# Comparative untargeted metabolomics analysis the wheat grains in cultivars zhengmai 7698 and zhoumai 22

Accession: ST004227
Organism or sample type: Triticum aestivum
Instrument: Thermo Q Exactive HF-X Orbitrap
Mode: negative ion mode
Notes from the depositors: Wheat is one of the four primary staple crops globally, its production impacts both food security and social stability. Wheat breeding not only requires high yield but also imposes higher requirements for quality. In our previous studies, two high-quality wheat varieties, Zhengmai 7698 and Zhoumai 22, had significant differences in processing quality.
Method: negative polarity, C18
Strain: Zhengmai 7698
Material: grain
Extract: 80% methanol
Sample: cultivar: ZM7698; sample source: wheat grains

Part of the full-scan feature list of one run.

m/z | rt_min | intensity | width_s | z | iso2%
269.131 | 7.07 | 1.7e6 | 4 | - | -
271.192 | 7.07 | 1.4e6 | 5 | - | -
487.328 | 7.07 | 1.3e6 | 4 | - | -
396.972 | 7.07 | 1.2e6 | 5 | - | -
313.079 | 7.08 | 4.5e6 | 5 | - | -
297.047 | 7.08 | 2.6e6 | 5 | - | -
395.205 | 7.08 | 1.3e6 | 8 | - | -
396.243 | 7.12 | 2.9e6 | 4 | 1 | -
357.265 | 7.12 | 2.0e6 | 5 | - | -
225.007 | 7.12 | 1.8e6 | 5 | - | -
336.221 | 7.12 | 1.6e6 | 4 | - | -
379.210 | 7.18 | 6.2e6 | 6 | 1 | -
447.198 | 7.18 | 1.5e6 | 7 | - | -
367.150 | 7.19 | 1.5e6 | 4 | - | -
299.163 | 7.19 | 1.3e6 | 5 | - | -
345.169 | 7.19 | 1.1e6 | 5 | - | -
288.085 | 7.20 | 3.3e6 | 4 | - | -
277.181 | 7.20 | 2.3e6 | 4 | - | -
356.073 | 7.20 | 2.1e6 | 4 | - | -
334.091 | 7.20 | 1.2e6 | 4 | - | -
325.239 | 7.20 | 1.0e6 | 8 | - | -
449.214 | 7.21 | 3.0e6 | 4 | 1 | -
335.221 | 7.21 | 2.8e6 | 4 | - | -
517.201 | 7.21 | 2.2e6 | 4 | - | -
585.189 | 7.21 | 1.5e6 | 4 | - | -
282.981 | 7.21 | 1.5e6 | 5 | - | -
241.181 | 7.21 | 1.3e6 | 5 | - | -
295.228 | 7.22 | 1.4e6 | 9 | - | -
277.145 | 7.23 | 2.1e6 | 5 | 1 | -
287.223 | 7.23 | 1.7e6 | 7 | - | -
185.078 | 7.23 | 1.4e6 | 4 | - | -
343.260 | 7.27 | 3.3e6 | 5 | 1 | -
365.270 | 7.28 | 4.6e6 | 4 | 1 | -
596.321 | 7.28 | 2.6e6 | 5 | 1 | -
580.326 | 7.28 | 2.1e6 | 7 | 1 | -
239.067 | 7.31 | 1.3e6 | 4 | - | -
247.170 | 7.32 | 2.9e6 | 4 | 1 | -
487.307 | 7.33 | 2.5e6 | 24 | 1 | -
289.181 | 7.33 | 1.1e6 | 10 | - | -
311.184 | 7.35 | 6.2e6 | 4 | 1 | -
271.192 | 7.35 | 3.1e6 | 4 | 1 | 11
379.172 | 7.35 | 1.9e6 | 4 | - | -
241.181 | 7.35 | 1.2e6 | 5 | - | -
447.159 | 7.35 | 1.1e6 | 5 | - | -
515.146 | 7.35 | 1.0e6 | 4 | - | -
293.173 | 7.36 | 1.8e6 | 4 | - | -
356.244 | 7.36 | 1.5e6 | 7 | - | -
347.259 | 7.36 | 1.2e6 | 5 | - | -
433.257 | 7.37 | 1.3e6 | 4 | - | -
360.276 | 7.37 | 1.1e6 | 5 | - | -
215.165 | 7.38 | 1.9e6 | 5 | - | -
283.153 | 7.38 | 1.1e6 | 4 | - | -
387.287 | 7.39 | 1.5e6 | 4 | - | -
164.926 | 7.39 | 1.5e6 | 133 | - | -
447.312 | 7.39 | 1.1e6 | 4 | - | -
341.270 | 7.42 | 1.1e6 | 4 | - | -
315.254 | 7.43 | 4.4e6 | 4 | 1 | -
587.284 | 7.44 | 1.2e6 | 5 | 1 | -
383.242 | 7.44 | 1.2e6 | 4 | - | -
468.970 | 7.45 | 4.5e6 | 4 | 1 | -
512.960 | 7.45 | 2.0e6 | 4 | - | -
257.212 | 7.45 | 1.5e6 | 5 | - | -
503.302 | 7.46 | 1.4e6 | 7 | 1 | -
582.342 | 7.47 | 1.2e6 | 5 | 1 | -
311.184 | 7.49 | 6.4e6 | 4 | 1 | -
379.171 | 7.49 | 2.1e6 | 4 | 1 | -
447.159 | 7.49 | 1.3e6 | 5 | - | -
475.270 | 7.50 | 1.4e6 | 4 | 1 | -
417.228 | 7.51 | 1.0e6 | 6 | - | -
291.197 | 7.52 | 6.2e6 | 7 | 1 | -
373.045 | 7.52 | 2.1e6 | 5 | 1 | 20
415.270 | 7.53 | 1.2e6 | 6 | 1 | -
275.202 | 7.56 | 3.8e6 | 7 | 1 | -
429.187 | 7.56 | 3.2e6 | 5 | 1 | -
497.175 | 7.56 | 2.1e6 | 6 | 1 | -
565.162 | 7.56 | 1.5e6 | 6 | 1 | -
235.170 | 7.57 | 1.5e6 | 4 | - | -
556.326 | 7.59 | 7.8e6 | 5 | 1 | 5
496.305 | 7.59 | 3.8e6 | 4 | 1 | -
624.313 | 7.59 | 1.3e6 | 5 | 1 | -
363.216 | 7.60 | 2.4e6 | 4 | 1 | -
178.948 | 7.61 | 1.1e6 | 136 | - | -
256.192 | 7.63 | 2.2e6 | 4 | 1 | -
337.200 | 7.65 | 2.2e6 | 6 | 1 | -
362.291 | 7.66 | 5.1e6 | 4 | 1 | -
473.328 | 7.67 | 1.1e6 | 12 | 1 | -
315.254 | 7.68 | 7.0e6 | 4 | 1 | -
383.242 | 7.68 | 1.8e6 | 4 | 1 | -
304.914 | 7.68 | 1.8e6 | 126 | - | -
215.165 | 7.68 | 1.2e6 | 5 | - | -
358.260 | 7.71 | 2.5e6 | 8 | 1 | -
283.191 | 7.71 | 1.1e6 | 15 | - | -
149.009 | 7.72 | 7.2e6 | 5 | - | -
285.207 | 7.72 | 2.6e6 | 5 | 1 | -
166.040 | 7.72 | 1.9e6 | 4 | - | -
307.189 | 7.72 | 1.7e6 | 5 | - | -
297.207 | 7.73 | 1.1e6 | 4 | - | -
850.518 | 7.75 | 3.4e6 | 27 | 1 | -
475.343 | 7.76 | 1.2e6 | 17 | 1 | -
299.026 | 7.77 | 1.2e6 | 5 | - | -
471.312 | 7.79 | 1.1e6 | 38 | 1 | -
849.514 | 7.80 | 7.3e6 | 27 | - | -
901.507 | 7.80 | 1.3e6 | 78 | - | -
917.502 | 7.80 | 1.1e6 | 24 | 1 | -
361.200 | 7.81 | 5.8e6 | 5 | 1 | -
397.138 | 7.81 | 3.4e6 | 8 | 1 | -
429.187 | 7.81 | 1.6e6 | 5 | 1 | -
497.175 | 7.81 | 1.0e6 | 5 | - | -
315.194 | 7.84 | 2.3e6 | 9 | 1 | -
381.265 | 7.86 | 4.2e6 | 9 | 1 | -
295.192 | 7.86 | 2.4e6 | 5 | 1 | -
317.173 | 7.86 | 1.2e6 | 5 | - | -
379.210 | 7.87 | 5.0e6 | 5 | 1 | -
311.223 | 7.87 | 3.7e6 | 5 | 1 | -
518.967 | 7.87 | 3.1e6 | 5 | 1 | -
447.198 | 7.87 | 1.7e6 | 4 | - | -
562.957 | 7.87 | 1.5e6 | 5 | - | -
872.564 | 7.87 | 1.3e6 | 58 | - | -
515.185 | 7.87 | 1.2e6 | 4 | - | -
317.210 | 7.88 | 1.8e6 | 5 | - | -
353.186 | 7.88 | 1.4e6 | 4 | - | -
425.186 | 7.88 | 1.1e6 | 4 | - | -
277.217 | 7.89 | 6.8e6 | 5 | 1 | -
499.191 | 7.89 | 6.5e6 | 5 | 1 | -
567.178 | 7.89 | 4.4e6 | 5 | 1 | -
635.165 | 7.89 | 2.3e6 | 6 | 1 | -
379.180 | 7.89 | 2.1e6 | 5 | - | -
703.153 | 7.89 | 1.7e6 | 5 | 1 | -
771.140 | 7.89 | 1.3e6 | 5 | 1 | -
276.160 | 7.90 | 2.1e6 | 5 | - | -
802.561 | 7.91 | 6.1e6 | 64 | 1 | -
857.519 | 7.91 | 4.2e6 | 86 | 1 | -
740.525 | 7.91 | 3.7e6 | 75 | 1 | -
742.539 | 7.91 | 1.9e6 | 57 | - | -
299.223 | 7.91 | 1.7e6 | 18 | - | -
583.365 | 7.91 | 1.4e6 | 3 | - | -
842.556 | 7.91 | 1.2e6 | 28 | - | -
297.153 | 7.92 | 6.3e6 | 8 | 1 | -
768.534 | 7.92 | 1.9e6 | 23 | 1 | -
199.133 | 7.92 | 1.1e6 | 4 | - | -
339.215 | 7.93 | 8.0e6 | 5 | 1 | -
469.110 | 7.93 | 7.8e6 | 5 | 1 | -
537.098 | 7.93 | 6.2e6 | 5 | 1 | -
605.085 | 7.93 | 3.9e6 | 5 | 1 | -
553.285 | 7.93 | 2.4e6 | 3 | 1 | -
744.556 | 7.93 | 2.2e6 | 49 | 1 | -
407.203 | 7.93 | 1.8e6 | 4 | - | -
323.107 | 7.93 | 1.5e6 | 5 | - | -
531.081 | 7.93 | 1.4e6 | 4 | - | -
809.049 | 7.93 | 1.2e6 | 4 | - | -
475.191 | 7.93 | 1.1e6 | 4 | - | -
283.228 | 7.93 | 1.0e6 | 14 | - | -
395.106 | 7.94 | 3.6e6 | 5 | 1 | -
673.073 | 7.94 | 2.5e6 | 5 | 1 | -
463.093 | 7.94 | 1.9e6 | 5 | - | -
741.061 | 7.94 | 1.8e6 | 5 | - | -
599.069 | 7.94 | 1.2e6 | 5 | - | -
760.559 | 7.95 | 4.3e6 | 31 | 1 | -
738.501 | 7.95 | 3.4e6 | 52 | - | -
415.129 | 7.96 | 1.2e6 | 7 | - | -
314.059 | 7.99 | 1.3e6 | 6 | - | -
337.200 | 8.01 | 4.0e6 | 5 | 1 | -
279.163 | 8.01 | 2.2e6 | 13 | 1 | -
483.312 | 8.01 | 1.3e6 | 5 | 1 | -
405.187 | 8.01 | 1.1e6 | 5 | - | -
175.959 | 8.03 | 1.6e6 | 149 | - | -
804.481 | 8.04 | 3.5e6 | 26 | - | -
721.366 | 8.04 | 3.3e6 | 5 | 1 | 12
675.360 | 8.04 | 2.6e6 | 5 | 1 | -
872.467 | 8.07 | 1.2e6 | 25 | - | -
784.994 | 8.09 | 1.1e6 | 4 | - | -
333.205 | 8.11 | 5.6e6 | 4 | 1 | -
439.285 | 8.11 | 1.9e6 | 4 | 1 | -
401.192 | 8.11 | 1.2e6 | 4 | - | -
112.987 | 8.11 | 1.0e6 | 4 | - | -
362.941 | 8.12 | 2.0e6 | 136 | - | -
321.204 | 8.12 | 1.1e6 | 12 | - | -
220.146 | 8.15 | 2.0e6 | 5 | - | -
285.243 | 8.17 | 8.0e6 | 11 | 1 | -
407.203 | 8.17 | 6.6e6 | 4 | 1 | -
475.190 | 8.17 | 3.5e6 | 4 | 1 | -
543.178 | 8.17 | 2.9e6 | 5 | 1 | -
353.231 | 8.17 | 2.5e6 | 11 | - | -
747.412 | 8.17 | 2.0e6 | 5 | 1 | -
611.165 | 8.17 | 1.6e6 | 5 | 1 | -
679.153 | 8.17 | 1.5e6 | 4 | 1 | -
269.212 | 8.20 | 5.4e6 | 5 | 1 | 8
337.200 | 8.20 | 1.9e6 | 4 | - | -
447.064 | 8.20 | 1.0e6 | 8 | 1 | -
789.353 | 8.21 | 1.8e6 | 5 | 1 | -
225.007 | 8.21 | 1.7e6 | 8 | - | -
675.360 | 8.22 | 6.3e6 | 5 | 1 | 9
397.135 | 8.22 | 1.2e6 | 5 | - | -
514.893 | 8.23 | 7.0e6 | 129 | 1 | 4
391.260 | 8.23 | 1.7e6 | 5 | 1 | -
854.831 | 8.23 | 1.1e6 | 19 | - | -
243.196 | 8.24 | 6.7e6 | 4 | 1 | -
311.184 | 8.24 | 4.1e6 | 4 | 1 | -
160.976 | 8.26 | 7.8e6 | 166 | - | -
446.906 | 8.27 | 7.5e6 | 140 | - | -
